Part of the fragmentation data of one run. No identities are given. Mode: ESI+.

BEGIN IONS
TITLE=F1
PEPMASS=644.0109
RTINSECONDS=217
183.1467 47
197.0213 28
211.1487 56
244.1072 36
274.1559 28
279.9726 31
314.1836 29
342.2355 100
399.2074 28
644.0127 69
END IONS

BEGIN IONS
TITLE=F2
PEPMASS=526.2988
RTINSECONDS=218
196.1078 61
211.0982 68
215.1354 84
227.1505 100
228.1563 68
239.1551 53
256.1550 94
284.1763 66
370.2006 54
409.2339 54
END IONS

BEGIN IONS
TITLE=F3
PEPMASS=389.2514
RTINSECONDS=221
82.9428 11
84.9619 12
149.0244 12
174.9926 9
198.1493 11
293.1382 11
346.1490 12
389.2502 100
END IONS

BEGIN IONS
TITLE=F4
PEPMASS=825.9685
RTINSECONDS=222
155.0665 19
183.1487 15
253.1423 15
258.1591 15
267.9850 17
270.1822 16
507.2274 15
709.3317 15
817.3568 15
825.9612 100
END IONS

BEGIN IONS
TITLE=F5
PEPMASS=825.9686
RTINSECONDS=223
199.1073 19
265.8986 28
290.1103 24
337.2125 18
410.1981 19
434.1952 24
579.9411 18
581.9280 46
746.9366 23
825.9633 100
END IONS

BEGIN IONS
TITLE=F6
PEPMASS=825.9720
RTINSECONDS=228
274.0926 19
299.1624 18
342.1773 16
344.1827 17
414.2183 19
632.3228 21
693.9947 16
725.4094 30
823.3550 17
825.9755 100
END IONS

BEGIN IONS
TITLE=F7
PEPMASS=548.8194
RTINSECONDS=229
184.1080 17
197.1190 20
202.1153 14
212.1045 16
228.1232 14
279.1710 22
342.1731 26
376.2262 58
473.2769 100
474.2826 42
END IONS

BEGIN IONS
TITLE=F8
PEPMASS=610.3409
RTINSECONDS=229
119.0799 46
229.1129 27
230.1094 100
232.1244 27
347.2009 26
388.7153 32
389.2617 32
473.2835 47
474.2751 27
495.2433 33
END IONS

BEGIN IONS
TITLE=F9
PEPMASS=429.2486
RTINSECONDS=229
154.0662 12
171.0959 20
227.1400 14
270.1700 16
284.1832 13
290.1260 21
298.1616 17
316.1634 24
383.1612 8
429.2505 100
END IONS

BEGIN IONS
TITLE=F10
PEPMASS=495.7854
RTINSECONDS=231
169.1308 100
170.1462 22
171.1014 39
235.1023 30
298.1749 33
369.2455 28
446.2689 23
463.2521 28
473.2721 35
486.7732 27
END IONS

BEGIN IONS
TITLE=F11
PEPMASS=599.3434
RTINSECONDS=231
119.0800 19
197.1329 29
230.1178 26
245.1336 33
248.1828 19
263.1421 22
331.1604 24
376.2093 19
473.2737 100
559.2889 21
END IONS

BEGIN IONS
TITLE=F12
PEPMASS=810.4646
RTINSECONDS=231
200.1391 8
263.1383 36
264.1404 6
266.1640 4
308.2015 6
360.1918 100
361.1959 23
409.2507 7
END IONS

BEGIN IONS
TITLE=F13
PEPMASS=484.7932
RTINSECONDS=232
86.0953 13
132.1009 100
279.1729 13
280.1674 14
297.1873 11
298.1740 35
342.1836 17
345.7103 14
397.2440 38
473.2778 31
END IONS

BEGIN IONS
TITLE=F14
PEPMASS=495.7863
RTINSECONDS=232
169.1295 100
171.1189 74
199.1004 72
201.0969 48
221.0909 51
396.7446 57
397.2335 62
411.2799 60
433.2541 54
490.2870 50
END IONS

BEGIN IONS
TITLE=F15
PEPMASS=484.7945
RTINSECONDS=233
120.0790 37
132.0995 100
197.1279 27
199.1043 26
279.1718 29
296.1961 29
298.1912 41
395.2609 25
397.2653 33
473.2680 31
END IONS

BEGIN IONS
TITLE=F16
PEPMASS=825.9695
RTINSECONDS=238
159.0849 18
337.9080 18
343.9447 22
369.1306 20
449.2017 20
449.9182 19
450.9118 22
583.9358 19
797.4052 22
825.9724 100
END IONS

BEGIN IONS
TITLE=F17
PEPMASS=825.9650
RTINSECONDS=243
155.0660 22
175.9894 22
254.0837 20
339.8950 21
383.2523 18
579.9271 21
602.6951 18
693.9485 17
790.3545 19
825.9657 100
END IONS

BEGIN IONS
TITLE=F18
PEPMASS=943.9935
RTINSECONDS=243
127.0725 13
229.1622 11
244.1167 16
473.2605 11
558.2565 12
622.7726 10
707.8802 11
781.8228 11
900.9221 12
943.9896 100
END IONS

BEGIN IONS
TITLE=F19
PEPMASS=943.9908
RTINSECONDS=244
185.0851 12
325.2352 11
444.1611 10
453.2452 10
470.1050 13
580.2527 10
694.3383 10
724.8446 10
906.5688 10
943.9982 100
END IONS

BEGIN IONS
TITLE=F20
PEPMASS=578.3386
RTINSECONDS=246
120.0786 24
132.1015 23
200.1393 89
201.1451 33
228.1341 96
245.1280 22
342.1831 29
473.2741 100
474.2772 40
537.3138 19
END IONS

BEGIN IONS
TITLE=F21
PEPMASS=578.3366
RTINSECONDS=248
132.1009 37
169.1329 25
197.1294 19
198.1299 20
200.1393 100
228.1333 60
308.2006 19
342.1782 46
395.2589 19
473.2760 56
END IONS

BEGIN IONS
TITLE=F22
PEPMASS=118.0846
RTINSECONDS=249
117.9691 21
118.0659 5
118.0861 100
END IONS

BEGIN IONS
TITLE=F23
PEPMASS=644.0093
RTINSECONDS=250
209.1177 21
211.0256 21
229.1300 17
245.1251 20
252.0981 14
270.1137 22
414.9390 16
540.7510 18
552.4975 16
644.0098 100
END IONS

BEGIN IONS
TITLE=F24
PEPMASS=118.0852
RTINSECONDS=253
118.0846 100
END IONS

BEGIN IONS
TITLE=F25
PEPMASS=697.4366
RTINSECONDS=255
169.1722 12
197.1593 28
217.1283 16
225.1585 23
246.1271 13
263.1411 12
376.2228 21
473.2776 100
475.2817 22
563.2678 11
END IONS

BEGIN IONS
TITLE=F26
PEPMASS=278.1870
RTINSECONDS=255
117.0503 13
178.0732 13
204.0780 25
205.0992 15
208.1295 17
216.0856 17
218.1091 13
233.1265 67
234.1342 20
278.1838 100
END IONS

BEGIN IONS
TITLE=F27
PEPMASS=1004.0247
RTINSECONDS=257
131.0694 19
164.9266 25
432.9359 16
497.3278 16
565.1345 23
741.4025 17
816.7350 19
943.9080 20
943.9935 100
944.9983 34
END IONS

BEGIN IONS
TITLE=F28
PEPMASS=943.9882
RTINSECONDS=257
262.9041 7
377.8888 7
391.9792 7
426.2173 10
457.2338 7
468.2343 12
546.2283 7
638.2896 7
900.4677 9
943.9882 100
END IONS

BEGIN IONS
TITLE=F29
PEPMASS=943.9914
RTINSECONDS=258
125.0536 8
191.0811 9
229.1143 8
249.1311 10
373.1681 10
374.1768 8
458.2394 13
486.9244 9
639.3788 9
943.9986 100
END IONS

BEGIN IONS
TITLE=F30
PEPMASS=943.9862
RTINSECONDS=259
237.0073 6
317.0881 7
331.1426 7
344.1697 7
395.1852 10
480.4450 6
556.2405 8
667.2780 6
922.0189 7
943.9918 100
END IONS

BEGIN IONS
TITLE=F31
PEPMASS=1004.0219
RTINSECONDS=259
141.0415 10
199.1093 6
532.7563 7
541.0381 6
584.6603 7
723.9883 6
830.4079 5
943.9851 100
944.9797 22
945.0328 6
END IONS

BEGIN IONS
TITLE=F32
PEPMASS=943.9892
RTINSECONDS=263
211.1482 8
230.9922 6
237.1560 6
315.1688 8
326.9505 6
340.1686 10
452.9493 9
677.9637 6
792.8787 8
943.9891 100
END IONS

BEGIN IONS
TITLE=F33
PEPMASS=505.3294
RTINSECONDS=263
156.8880 60
176.9183 92
239.0928 71
339.2098 71
345.1220 100
374.8560 53
429.7278 44
463.2321 77
472.0369 53
503.3509 37
END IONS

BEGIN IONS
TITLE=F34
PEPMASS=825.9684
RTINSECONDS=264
228.9072 19
266.8841 39
377.0954 19
429.2809 27
440.0041 19
486.2602 23
511.8687 19
693.9561 19
806.9543 20
825.9703 100
END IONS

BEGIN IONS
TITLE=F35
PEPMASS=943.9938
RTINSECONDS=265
134.9988 7
169.1323 10
299.1074 9
441.2673 9
619.1809 7
745.2795 8
781.7919 7
821.8777 8
825.4371 9
944.0022 100
END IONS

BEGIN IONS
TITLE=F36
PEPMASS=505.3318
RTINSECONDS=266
97.0621 13
169.7899 7
171.1116 3
274.8258 6
422.0107 11
463.1959 6
474.2815 4
476.1817 6
505.3293 100
END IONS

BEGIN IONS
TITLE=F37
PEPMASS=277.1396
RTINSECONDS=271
89.0626 24
151.0757 11
153.0195 4
177.0607 14
204.0648 11
233.1339 14
258.0811 11
277.1393 100
END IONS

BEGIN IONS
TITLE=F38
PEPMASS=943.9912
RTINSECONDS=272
159.0445 8
213.1040 6
321.9243 7
395.1848 9
473.2747 8
511.2298 9
546.8486 9
645.2098 14
714.9871 7
943.9818 100
END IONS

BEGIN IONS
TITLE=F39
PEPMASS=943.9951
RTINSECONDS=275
249.1239 94
258.8587 100
263.1570 69
431.2300 80
565.9612 61
571.2265 85
603.0489 85
643.3304 85
675.3870 41
692.9364 54
END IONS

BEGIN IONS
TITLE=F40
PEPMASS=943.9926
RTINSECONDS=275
155.0674 9
157.0789 16
198.8686 7
257.1086 6
316.9706 6
439.3515 8
474.2138 6
571.2740 9
615.4197 9
943.9867 100
END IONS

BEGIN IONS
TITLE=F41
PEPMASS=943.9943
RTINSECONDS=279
141.0518 12
300.8325 6
303.7477 6
371.1455 8
480.8079 6
644.0031 5
671.9586 5
885.0345 8
919.3156 7
943.9930 100
END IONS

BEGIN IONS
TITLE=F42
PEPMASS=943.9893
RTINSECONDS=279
257.0910 8
321.9355 10
344.1766 12
349.8983 7
447.1583 9
663.3810 8
864.3640 9
885.0189 8
906.9274 11
943.9858 100
END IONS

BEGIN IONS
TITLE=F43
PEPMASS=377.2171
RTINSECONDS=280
83.0025 15
97.0746 13
276.9617 13
282.8623 6
292.8244 10
297.0219 8
317.1647 5
355.1918 5
377.2185 100
END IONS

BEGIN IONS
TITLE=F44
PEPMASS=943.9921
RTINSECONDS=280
113.0604 11
232.1290 12
261.1577 10
615.0032 8
626.7322 7
655.8779 6
702.8519 7
792.8463 6
850.8073 8
943.9929 100
END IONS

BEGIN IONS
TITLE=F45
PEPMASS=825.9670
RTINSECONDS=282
155.0646 23
235.0648 17
265.8827 29
339.2095 28
355.9104 17
429.9217 18
543.9713 20
581.9378 25
693.9397 19
825.9732 100
END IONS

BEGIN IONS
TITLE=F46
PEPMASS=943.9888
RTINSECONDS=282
161.1277 17
203.1747 19
215.1714 14
323.0909 16
423.3634 68
424.3499 12
441.3732 45
442.3676 26
599.3943 21
943.9764 100
END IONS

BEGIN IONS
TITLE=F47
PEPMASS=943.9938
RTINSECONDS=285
331.8226 9
344.9386 10
447.0742 11
548.1392 13
595.6608 10
643.7195 9
682.2013 11
788.9755 10
827.9706 11
943.9885 100
END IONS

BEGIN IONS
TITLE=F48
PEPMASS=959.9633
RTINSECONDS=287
173.0783 18
209.0729 16
424.4885 17
428.1455 14
485.8665 19
648.1594 17
652.8866 15
769.7610 14
958.0092 19
959.9705 100
END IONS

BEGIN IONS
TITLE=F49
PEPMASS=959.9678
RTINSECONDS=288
173.0844 18
177.0166 19
184.1584 21
245.1226 17
261.1329 26
297.9123 28
337.2966 18
398.8567 18
752.3829 16
959.9615 100
END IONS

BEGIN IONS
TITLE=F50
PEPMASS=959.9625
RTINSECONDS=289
136.9171 21
335.9078 20
386.8217 19
580.2276 24
835.7126 22
901.9990 17
922.0108 26
956.5624 20
957.9994 57
959.9651 100
END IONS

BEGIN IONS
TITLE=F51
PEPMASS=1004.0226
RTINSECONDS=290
241.1017 12
319.0189 11
351.2218 12
468.9605 12
618.2586 12
943.9917 100
944.9080 10
944.9807 14
946.0049 12
1000.4874 10
END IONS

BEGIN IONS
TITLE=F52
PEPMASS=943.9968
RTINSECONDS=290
280.8531 7
329.0324 8
385.0304 11
426.8116 7
609.3037 8
657.9846 14
672.2027 8
943.9989 100
END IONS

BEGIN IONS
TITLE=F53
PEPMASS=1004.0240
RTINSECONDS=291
187.1438 11
191.0919 15
365.2142 9
387.1801 9
441.2409 13
942.1804 9
943.8488 14
943.8998 15
943.9925 100
944.9866 42
END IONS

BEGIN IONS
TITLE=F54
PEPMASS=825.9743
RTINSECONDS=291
245.9369 59
252.9206 41
268.9106 46
312.8869 64
526.9478 66
581.9205 100
693.9697 96
695.9331 61
714.0207 64
816.4035 51
END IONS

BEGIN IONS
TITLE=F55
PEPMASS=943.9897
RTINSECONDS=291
156.9403 10
217.1131 18
273.0490 18
308.1187 11
345.1371 15
418.9876 10
545.9603 11
566.9435 14
921.3192 12
943.9883 100
END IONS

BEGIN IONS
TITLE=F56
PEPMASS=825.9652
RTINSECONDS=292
210.9655 13
245.8849 15
247.8853 17
250.9278 12
337.8840 15
377.8980 17
494.0879 13
581.9259 16
783.1099 13
825.9711 100
END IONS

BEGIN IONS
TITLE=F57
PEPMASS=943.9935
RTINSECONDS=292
191.0742 11
263.1493 8
279.0271 13
366.0320 7
589.0380 7
653.3199 6
744.4201 7
899.0020 6
922.0505 8
943.9804 100
END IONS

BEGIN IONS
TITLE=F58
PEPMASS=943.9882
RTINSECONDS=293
224.0375 100
324.2743 93
404.3058 64
421.3508 45
569.7350 36
652.8381 65
902.0031 40
922.7489 19
END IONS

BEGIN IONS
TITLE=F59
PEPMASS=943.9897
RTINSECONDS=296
190.0481 16
231.1244 26
306.8502 11
460.8896 13
656.7272 15
665.8340 14
827.4993 12
836.0186 12
900.3917 13
943.9919 100
END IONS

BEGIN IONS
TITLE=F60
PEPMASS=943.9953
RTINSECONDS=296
191.0915 11
569.4419 5
579.0306 13
608.6000 11
731.7110 6
734.2505 8
783.1290 13
785.1450 15
810.8251 12
943.9958 100
END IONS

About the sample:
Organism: Staphylococcus aureus
Mass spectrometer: maXis
Sample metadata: extract: ethyl acetate/methanol 50/50, SPE Oasis HLB; clinical group: atopic dermatitis; material: bacterial isolate extract
Project: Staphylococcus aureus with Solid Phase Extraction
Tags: metabolomics, LC-MS
MassIVE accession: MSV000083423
